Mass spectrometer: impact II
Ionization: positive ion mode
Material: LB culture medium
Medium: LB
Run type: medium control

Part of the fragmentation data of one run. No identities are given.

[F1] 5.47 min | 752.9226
- w 0-10%: 229.1560 268.1662
- m 10-40%: 751.3699 215.1396 227.1036 217.1344 752.9243 653.3629 588.3059 245.1292 70.0657 326.1726 263.1401
- s 40-100%: 344.1830

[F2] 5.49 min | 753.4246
- w 0-10%: 215.1397 751.3716 70.0655 653.3649 753.4269 326.1732 491.2532 199.1083
- m 10-40%: 227.1034 588.3055 217.1346 268.1670 245.1292
- s 40-100%: 344.1828

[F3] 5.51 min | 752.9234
- m 10-40%: 752.9244 653.3643 227.1035 70.0655 229.1555 217.1344 340.1631 245.1293 263.1399 326.1721 588.3058
- s 40-100%: 344.1830 751.3734 215.1398

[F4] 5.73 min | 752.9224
- w 0-10%: 425.2526 638.3528 230.1150 409.2462
- m 10-40%: 340.1630 654.3673 453.2474 226.1195 316.1881 70.0655 216.1434
- s 40-100%: 215.1399 653.3639 752.9250

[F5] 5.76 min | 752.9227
- w 0-10%: 638.3536 425.2523 230.1138 545.2965
- m 10-40%: 340.1628 654.3661 453.2476 226.1192 316.1878 70.0657 216.1428
- s 40-100%: 215.1396 653.3636 752.9238

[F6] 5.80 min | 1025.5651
- w 0-10%: 245.1146 682.3945 472.2936 555.3317 486.2726 782.4673
- m 10-40%: 828.4354 455.2666 584.3289 342.1819 781.4636
- s 40-100%: 1025.5715 583.3257 827.4332

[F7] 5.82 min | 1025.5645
- w 0-10%: 245.1144 682.3948 555.3314 472.2935 486.2719 782.4672
- m 10-40%: 828.4359 455.2663 584.3287 781.4642 342.1819
- s 40-100%: 1025.5724 583.3259 827.4334

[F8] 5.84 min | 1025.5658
- w 0-10%: 245.1144 682.3956 555.3321 472.2936 486.2718 782.4673
- m 10-40%: 828.4362 455.2669 584.3287 781.4643 342.1822
- s 40-100%: 1025.5729 583.3260 827.4337

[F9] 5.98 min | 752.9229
- m 10-40%: 296.1983 340.1635 654.3671 226.1199 453.2476 316.1873 70.0655 263.1396 197.1289 751.3687
- s 40-100%: 215.1398 360.1931 752.9237 653.3634

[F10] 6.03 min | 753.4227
- w 0-10%: 751.3651 229.1550
- m 10-40%: 70.0657 226.1193 340.1643 296.1982 654.3647 453.2469 230.1141 216.1438
- s 40-100%: 215.1400 360.1931 753.4238 653.3647

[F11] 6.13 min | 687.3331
- w 0-10%: 244.1299 534.2220 167.0826 441.2549 309.1469 678.8265
- m 10-40%: 440.2522 70.0655 217.0828 212.1039 230.1588 288.1201
- s 40-100%: 229.1555 687.3346

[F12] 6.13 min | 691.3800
- w 0-10%: 233.0964 217.1344 688.8397 185.0929 227.1035 261.0902 230.1588
- m 10-40%: 245.1319 147.0770 229.1557 70.0655 226.1555
- s 40-100%: 244.1301 691.3832

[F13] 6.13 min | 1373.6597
- w 0-10%: 934.4185 935.4222 441.2544 553.3376 1145.5168 936.4247 229.1566 916.4043 1146.5144 1086.5481
- m 10-40%: 440.2523
- s 40-100%: 1373.6626

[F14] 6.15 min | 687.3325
- w 0-10%: 534.2215 441.2546 167.0822 309.1460 619.2751 189.0871
- m 10-40%: 440.2522 70.0654 217.0827 212.1038 230.1586 288.1198
- s 40-100%: 229.1555 687.3345

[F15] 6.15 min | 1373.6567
- w 0-10%: 935.4205 441.2543 553.3373 1145.5139 936.4226 916.4093 229.1554 1086.5468 755.3978 1146.5190 1356.6387
- m 10-40%: 440.2517 934.4171
- s 40-100%: 1373.6620

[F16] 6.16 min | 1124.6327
- w 0-10%: 342.1822 584.3295 782.4661 472.2413 454.2314 928.5058 472.2932
- m 10-40%: 926.5009 583.3264 927.5031 781.4631 344.1837 455.2666
- s 40-100%: 1124.6384

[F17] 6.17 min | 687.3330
- w 0-10%: 534.2209 167.0821 441.2551 309.1459 619.2752 189.0876
- m 10-40%: 440.2523 70.0656 217.0827 212.1039 288.1200 230.1588
- s 40-100%: 229.1557 687.3351

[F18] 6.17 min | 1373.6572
- w 0-10%: 934.4174 935.4222 441.2531 553.3369 1145.5184 936.4259 916.4083 229.1569 755.3953 554.3403 1146.5175
- m 10-40%: 440.2521
- s 40-100%: 1373.6624

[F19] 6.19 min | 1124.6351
- w 0-10%: 584.3297 342.1827 782.4656 472.2422 928.5081 454.2310 472.2935
- m 10-40%: 926.5016 583.3270 927.5041 781.4636 455.2673 344.1829
- s 40-100%: 1124.6388

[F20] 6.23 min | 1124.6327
- w 0-10%: 584.3289 342.1822 782.4655 472.2421 928.5039 653.4048 454.2316
- m 10-40%: 926.5002 583.3260 927.5034 781.4630 455.2666 344.1829
- s 40-100%: 1124.6387

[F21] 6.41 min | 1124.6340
- w 0-10%: 653.4055 472.2422 928.5073 682.3959
- m 10-40%: 781.4650 927.5060 584.3293 782.4682 455.2673 344.1833 342.1826
- s 40-100%: 1124.6409 926.5033 583.3265

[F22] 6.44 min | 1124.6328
- w 0-10%: 653.4055 928.5085 472.2416 682.3958
- m 10-40%: 781.4649 927.5059 584.3293 782.4676 455.2668 344.1833 342.1827
- s 40-100%: 1124.6405 926.5032 583.3265

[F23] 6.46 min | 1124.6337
- w 0-10%: 653.4052 472.2420 928.5086 682.3959
- m 10-40%: 781.4651 927.5062 584.3296 782.4678 455.2670 344.1832 342.1827
- s 40-100%: 1124.6414 926.5038 583.3267

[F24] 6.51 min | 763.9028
- w 0-10%: 70.0651 365.2205 230.1140 337.2239 263.1408 229.1562 183.1505 656.3273 217.1339 235.1461
- m 10-40%: 245.1318 147.0776
- s 40-100%: 244.1301 763.9001

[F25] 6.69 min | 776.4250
- w 0-10%: 726.4244 331.1636 583.3268 774.4211 229.1552 197.1295 395.2683
- m 10-40%: 776.4281 725.4216 230.1144 70.0655 296.1979 246.1179
- s 40-100%: 245.1143

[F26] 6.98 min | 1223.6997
- w 0-10%: 455.2677 881.5351 342.1819 344.1820 584.3295 472.2422 752.4709 1221.6896 395.2661
- m 10-40%: 926.5009 583.3265 880.5317 927.5032
- s 40-100%: 1223.7070

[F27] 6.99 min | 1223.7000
- w 0-10%: 342.1826 455.2678 472.2411 344.1828 584.3297 881.5346 752.4739 395.2663 928.5065
- m 10-40%: 926.5003 583.3271 880.5308 927.5031
- s 40-100%: 1223.7057

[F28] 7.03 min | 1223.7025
- w 0-10%: 342.1830 344.1831 455.2661 881.5309 376.1877 472.2450 233.1287 1221.6925 747.3729
- m 10-40%: 926.5013 927.5045 583.3243 880.5322
- s 40-100%: 1223.7081

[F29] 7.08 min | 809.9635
- w 0-10%: 244.1296 245.1257 807.4741 200.1408 326.2088 217.1347 383.2320
- m 10-40%: 809.9671 263.1398 361.1969 215.1400 229.1566 70.0654
- s 40-100%: 360.1937

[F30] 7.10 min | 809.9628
- w 0-10%: 70.0653 383.2299 200.1397 244.1302 245.1282 264.1438 807.4697 233.0956
- m 10-40%: 809.9651 263.1394 361.1964 229.1556 215.1401
- s 40-100%: 360.1931

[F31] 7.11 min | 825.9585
- w 0-10%: 626.3534 584.3287
- m 10-40%: 227.1031 583.3261 230.1142 296.1977 726.4236 331.1623 345.1856 395.2668 199.1083
- s 40-100%: 344.1829 825.9604 725.4206

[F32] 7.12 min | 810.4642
- w 0-10%: 215.1399 383.2297 70.0655 200.1397 459.2631 228.1346
- m 10-40%: 810.4664 263.1402 361.1958 229.1555
- s 40-100%: 360.1934

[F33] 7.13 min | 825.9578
- w 0-10%: 455.2661 584.3287
- m 10-40%: 227.1031 583.3267 230.1144 296.1979 726.4243 345.1858 331.1617 395.2666 626.3535
- s 40-100%: 344.1824 825.9612 725.4214

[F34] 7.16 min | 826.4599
- w 0-10%: 584.3300
- m 10-40%: 227.1035 583.3264 230.1145 726.4241 296.1981 345.1859 331.1624 395.2674 626.3544 199.1088
- s 40-100%: 344.1828 826.4633 725.4223

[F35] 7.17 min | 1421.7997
- w 0-10%: 927.5034 496.3148 1078.6323 583.3260 1079.6344 397.2437 928.5103 950.5745 455.2695 497.3204 428.2161 584.3301
- m 10-40%: 926.5003
- s 40-100%: 1421.8085

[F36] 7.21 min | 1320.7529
- w 0-10%: 927.5059 977.5838 583.3273 296.1989 492.3205 395.2677 849.5305 197.1302
- m 10-40%: 926.5016
- s 40-100%: 1320.7610

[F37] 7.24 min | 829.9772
- w 0-10%: 230.1147 211.1444 726.4263
- m 10-40%: 826.9662 245.1278 344.1832 827.4635 217.1349 227.1034 70.0657 147.0772 229.1557
- s 40-100%: 244.1301 829.9656

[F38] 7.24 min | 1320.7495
- w 0-10%: 927.5038 977.5840 978.5900 395.2694
- m 10-40%: 926.5018
- s 40-100%: 1320.7604

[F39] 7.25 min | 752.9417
- w 0-10%: 245.1171 230.1142 244.1317 211.1450 264.1436 116.0710 459.2618 86.0975
- m 10-40%: 263.1407 752.9429 361.1973 229.1554 70.0658
- s 40-100%: 360.1930

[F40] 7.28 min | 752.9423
- w 0-10%: 70.0654 244.1315 264.1437 211.1449 459.2601 183.1502 308.1987 195.1133 230.1150
- m 10-40%: 263.1406 752.9439 361.1972 229.1567
- s 40-100%: 360.1929

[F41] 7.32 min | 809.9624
- w 0-10%: 200.1400 264.1431 70.0655 459.2620
- m 10-40%: 263.1399 361.1960 809.9661
- s 40-100%: 360.1930

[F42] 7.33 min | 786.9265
- w 0-10%: 784.9280 231.1163 183.1503 785.4264 211.1455 310.2137 365.2204 245.1151 230.1579
- m 10-40%: 229.1553 70.0654 263.1409
- s 40-100%: 230.1142 786.9319

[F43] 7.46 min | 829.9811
- w 0-10%: 246.1174 828.4376 70.0655 229.1546 325.1876 583.3254 424.2569 197.1293 230.1144 86.0972 169.1337
- m 10-40%: 827.4351
- s 40-100%: 245.1144 829.9823

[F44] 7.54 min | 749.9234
- w 0-10%: 136.0756 233.1308 72.0805 583.3273 360.1913
- m 10-40%: 749.9253 70.0654 230.1588 245.1138
- s 40-100%: 229.1559

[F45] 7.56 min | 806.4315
- w 0-10%: 594.3306 611.3569 213.0884 183.1505 365.2193 337.2252 155.0828 211.1455 229.1552 774.4174
- m 10-40%: 806.4338 70.0654 231.1180
- s 40-100%: 230.1145

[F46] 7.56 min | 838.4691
- w 0-10%: 70.0653 827.4298 453.2484 340.1629 342.1814 455.2677 654.3656 584.3266 828.4299
- m 10-40%: 246.1171 583.3246 653.3640
- s 40-100%: 245.1139 838.4707

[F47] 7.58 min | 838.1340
- w 0-10%: 70.0655 453.2486 340.1624 827.4337 342.1825 455.2654 226.1206 654.3670 584.3303
- m 10-40%: 653.3645 246.1178 583.3263
- s 40-100%: 245.1142 838.1378

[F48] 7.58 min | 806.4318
- w 0-10%: 611.3582 213.0873 594.3271 337.2267 365.2185 183.1495 155.0818 245.1205 774.4210 211.1451
- m 10-40%: 806.4344 70.0656 231.1174
- s 40-100%: 230.1145

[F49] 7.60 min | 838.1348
- w 0-10%: 583.3265 653.3638 70.0657 342.1827 453.2478 340.1631 455.2663 226.1190 827.4316 296.1983 654.3664
- m 10-40%: 246.1171
- s 40-100%: 245.1139 838.1371

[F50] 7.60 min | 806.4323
- w 0-10%: 611.3584 245.1145 213.0882 594.3262 229.1554 183.1498 155.0824 774.4214 337.2260 365.2223
- m 10-40%: 806.4334 70.0654 231.1173
- s 40-100%: 230.1143

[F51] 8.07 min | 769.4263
- w 0-10%: 70.0658 711.4271 583.3250 344.1826 767.4442 229.1551 767.1162 211.1441 310.2141 86.0967
- m 10-40%: 769.4295 710.4237 246.1172
- s 40-100%: 245.1143

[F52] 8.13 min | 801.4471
- w 0-10%: 245.1141 798.9560 696.9026 799.7982 227.1031 244.1304
- m 10-40%: 361.1971 801.4528 344.1836 263.1397 799.4595 229.1543 671.4139
- s 40-100%: 360.1931

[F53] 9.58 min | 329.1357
- w 0-10%: 159.0930 98.9851 146.0598
- m 10-40%: 188.0703 205.0979
- s 40-100%: 329.1370

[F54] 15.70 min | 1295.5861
- w 0-10%: 978.4413 661.2957 637.3062
- m 10-40%: 660.2908 977.4395 977.9386
- s 40-100%: 659.2880 1295.5853

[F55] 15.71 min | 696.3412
- w 0-10%: 147.1170 639.3126 526.1829 660.2895 469.1174 394.0897
- m 10-40%: 638.3101 393.0870 659.2874 525.1807 337.0234 582.2476
- s 40-100%: 637.3052 581.2437

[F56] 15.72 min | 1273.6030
- w 0-10%: 639.3139 582.2477
- m 10-40%: 638.3102 581.2433
- s 40-100%: 637.3069 1273.6041

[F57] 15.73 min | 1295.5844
- w 0-10%: 978.4416 661.2942 637.3069 1293.5970 1293.0814 978.9417 638.3117
- m 10-40%: 660.2910 977.4366 977.9384
- s 40-100%: 659.2877 1295.5858

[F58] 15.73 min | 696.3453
- w 0-10%: 147.1171 526.1848 394.0913 639.3120 660.2918 239.0464
- m 10-40%: 393.0871 638.3089 337.0240 525.1815 659.2872 582.2460
- s 40-100%: 637.3049 581.2439

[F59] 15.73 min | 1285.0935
- w 0-10%: 967.4509 639.3097 661.2915
- m 10-40%: 638.3106 1274.6073 660.2892 1285.0941 966.9453 1275.6121 966.4477 581.2441
- s 40-100%: 637.3054 659.2875 1273.6040

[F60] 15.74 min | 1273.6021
- w 0-10%: 639.3124 582.2479
- m 10-40%: 638.3099 581.2432
- s 40-100%: 637.3060 1273.6034

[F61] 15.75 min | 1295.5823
- w 0-10%: 978.4401 661.2941 637.3065 1293.5999 978.9409 1293.0889
- m 10-40%: 660.2906 977.4355 977.9375
- s 40-100%: 659.2881 1295.5853

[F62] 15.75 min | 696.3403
- w 0-10%: 147.1173 526.1832 660.2890 639.3137 469.1189 239.0472
- m 10-40%: 638.3085 393.0862 659.2870 525.1806 337.0239 582.2485
- s 40-100%: 637.3038 581.2434

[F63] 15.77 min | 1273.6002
- w 0-10%: 639.3131 582.2478
- m 10-40%: 638.3091 581.2432
- s 40-100%: 637.3058 1273.6025

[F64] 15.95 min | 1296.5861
- w 0-10%: 659.7892
- m 10-40%: 660.2916 977.9388 977.4358 978.4409
- s 40-100%: 659.2876 1296.5905

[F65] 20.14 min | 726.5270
- w 0-10%: 120.0887 681.4724 135.0801 129.0539 111.0439
- m 10-40%: 726.5302
- s 40-100%: 119.0855
